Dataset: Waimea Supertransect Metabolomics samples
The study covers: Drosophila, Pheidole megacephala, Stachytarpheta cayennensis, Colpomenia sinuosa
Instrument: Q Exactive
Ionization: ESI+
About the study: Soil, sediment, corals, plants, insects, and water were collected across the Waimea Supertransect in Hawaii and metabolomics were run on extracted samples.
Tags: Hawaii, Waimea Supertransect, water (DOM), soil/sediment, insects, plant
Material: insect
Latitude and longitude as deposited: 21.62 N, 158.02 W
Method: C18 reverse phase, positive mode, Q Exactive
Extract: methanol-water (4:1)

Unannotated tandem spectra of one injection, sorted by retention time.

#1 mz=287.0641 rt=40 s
(287.064 100),(166.963 30),(214.084 7),(77.122 6),(243.645 6),(116.667 6)
(82.173 6),(80.412 5)
